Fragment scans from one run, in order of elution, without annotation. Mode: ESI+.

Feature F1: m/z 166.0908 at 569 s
123.0957;0.335
124.0885;0.523
149.0247;0.122
149.0856;0.078
166.0940;1.000

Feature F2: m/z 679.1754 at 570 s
142.9380;1.000
164.9195;0.320
175.1292;0.309
187.0917;0.247
221.1455;0.254
253.2174;0.296
264.8421;0.392
265.8503;0.320
266.8379;0.275
289.1309;0.313
310.8538;0.945
311.8555;0.505
396.2085;0.340
491.2142;0.244
511.2864;0.605
525.3163;0.337
529.2949;0.313
530.3039;0.333
531.2874;0.275
560.4276;0.292
607.4216;0.247
662.1240;0.454

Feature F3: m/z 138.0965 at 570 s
96.0744;1.000
134.8454;0.162

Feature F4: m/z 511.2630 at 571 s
142.9379;1.000
144.9331;0.079
160.9475;0.044

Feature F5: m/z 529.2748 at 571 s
133.9902;0.110
142.9371;1.000
160.9514;0.101
191.9005;0.085
192.9037;0.121
225.9534;0.057
233.1903;0.087
257.2344;0.160
333.0915;0.031
370.0873;0.134
484.4410;0.096
511.2770;0.469
512.2749;0.121
512.3024;0.155
513.3058;0.110
513.8426;0.081
514.3171;0.031
526.4826;0.070
527.3663;0.057

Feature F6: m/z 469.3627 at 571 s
93.0718;0.809
122.1285;0.164
132.9666;1.000
268.2712;0.264
287.1696;0.891
324.9754;0.245
334.9747;0.591
339.1137;0.627
420.7807;0.491
425.3576;0.164
447.7110;0.164
450.3773;0.700

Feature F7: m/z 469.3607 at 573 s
173.1461;0.618
219.1425;0.887
287.1750;0.877
325.1712;0.821
430.9795;1.000
452.3631;0.686
464.5054;0.225
464.5334;0.359
467.3025;0.741

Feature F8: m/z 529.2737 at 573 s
142.9367;1.000
143.1545;0.038
144.9347;0.136
158.9059;0.091
160.9500;0.501
178.9642;0.135
190.9023;0.182
192.9010;0.106
294.9509;0.088
327.0745;0.130
362.9363;0.066
462.9898;0.111
487.3639;0.086
511.2810;0.842
512.2868;0.476
513.2808;0.250
515.3870;0.078
526.3880;0.099
527.2421;0.142

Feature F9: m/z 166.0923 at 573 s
110.0900;0.286
124.0875;1.000
126.0806;0.270
138.0993;0.306

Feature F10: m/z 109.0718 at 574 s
108.0557;0.168
109.0737;1.000

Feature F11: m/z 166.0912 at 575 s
124.0897;1.000
148.1472;0.169
148.1904;0.087
163.9638;0.248

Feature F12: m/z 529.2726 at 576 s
142.9381;1.000
144.9337;0.125
160.9462;0.163
170.1969;0.054
190.9068;0.126
241.1127;0.043
281.2872;0.129
285.1628;0.128
308.9565;0.055
428.2741;0.067
458.9630;0.076
482.2683;0.087
487.3785;0.062
503.9722;0.065
511.2818;0.265
512.2778;0.093
512.3381;0.036
513.2817;0.150
517.8176;0.051
527.0361;0.030
527.2426;0.115
529.2736;0.172

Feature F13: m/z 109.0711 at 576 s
109.0738;1.000
109.5032;0.089

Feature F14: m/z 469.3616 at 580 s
177.1099;0.449
287.1695;1.000
287.1984;0.348
301.1353;0.474
323.2865;0.593
425.7199;0.432
463.2424;0.313
467.2155;0.263

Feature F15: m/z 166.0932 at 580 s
124.0853;1.000
125.0895;0.800
148.0819;0.593
149.0679;0.526
149.0781;0.519

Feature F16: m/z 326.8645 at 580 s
90.9733;0.533
158.1402;0.104
158.9655;1.000
159.9636;0.157
176.9774;0.162
183.9729;0.227
213.0932;0.212
245.8738;0.230
251.2360;0.144
252.1864;0.047
253.9077;0.191
261.8930;0.538
269.1159;0.196
281.9004;0.120

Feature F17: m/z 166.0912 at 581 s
121.0854;0.270
124.0867;1.000
125.0679;0.318
125.0833;0.231
126.0740;0.241
148.0884;0.328

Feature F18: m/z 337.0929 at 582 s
149.0282;0.717
190.0969;0.635
239.0840;0.159
319.3089;0.283
322.1954;0.172
335.2088;1.000

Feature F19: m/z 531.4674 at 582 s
94.8549;0.068
142.9381;1.000
143.1755;0.099
160.9597;0.388
179.1223;0.182
190.9021;0.361
214.2720;0.068
226.9227;0.376
226.9751;0.505
257.2160;0.319
285.2425;0.289
323.2065;0.068
327.9496;0.072
350.7132;0.175
463.1915;0.308
472.9580;0.236
511.2810;0.916
512.2930;0.182
513.3053;0.293
529.3464;0.323

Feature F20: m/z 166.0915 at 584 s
98.9223;0.230
100.9061;0.203
107.0606;0.552
124.0875;1.000
125.0661;0.295
125.0786;0.276
148.9363;0.261

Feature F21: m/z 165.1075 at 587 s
80.9464;0.257
80.9628;0.055
124.0893;0.112
148.9278;0.161
149.0808;0.161
165.1059;1.000

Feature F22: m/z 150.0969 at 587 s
82.9437;0.175
93.0572;0.182
148.0835;0.306
148.1218;0.043
150.1002;1.000

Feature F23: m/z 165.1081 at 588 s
124.0870;0.599
148.0868;1.000

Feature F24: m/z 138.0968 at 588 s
108.0806;1.000

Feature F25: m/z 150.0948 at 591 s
80.9475;0.713
82.9605;0.812
108.0809;0.891
109.0793;0.842
111.0907;0.921
133.0749;1.000

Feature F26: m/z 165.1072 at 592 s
83.0583;0.124
93.0539;0.124
106.9010;0.145
122.0766;0.143
122.9126;0.031
124.0821;0.606
148.0837;0.320
165.1095;1.000

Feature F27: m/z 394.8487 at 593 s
158.9620;1.000
158.9982;0.156
226.9476;0.670
244.1327;0.174
244.9341;0.136
326.0198;0.149
329.0190;0.129
379.3182;0.138
393.2997;0.308
393.3247;0.179

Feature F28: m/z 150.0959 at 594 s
110.0687;1.000

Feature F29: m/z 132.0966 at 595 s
86.1234;0.771
109.0171;0.817
111.0154;0.634
116.9696;1.000

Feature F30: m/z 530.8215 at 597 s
90.9759;0.192
216.9185;0.226
226.9525;1.000
268.2565;0.165
280.9152;0.283
326.9138;0.268
362.9247;0.136
396.7997;0.262
438.8328;0.134
513.2874;0.118
527.9539;0.478
528.8047;0.150

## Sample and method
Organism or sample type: Homo sapiens
Mass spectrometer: maXis
Preparation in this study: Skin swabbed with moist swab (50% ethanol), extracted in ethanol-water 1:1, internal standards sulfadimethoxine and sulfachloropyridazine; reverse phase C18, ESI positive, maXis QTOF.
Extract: ethanol-water 1:1
Material: facial skin swab
Clinical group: healthy
Method: C18 reverse phase, ESI positive, maXis
Title: Shiseido skin samples
Keywords: skin, beauty products
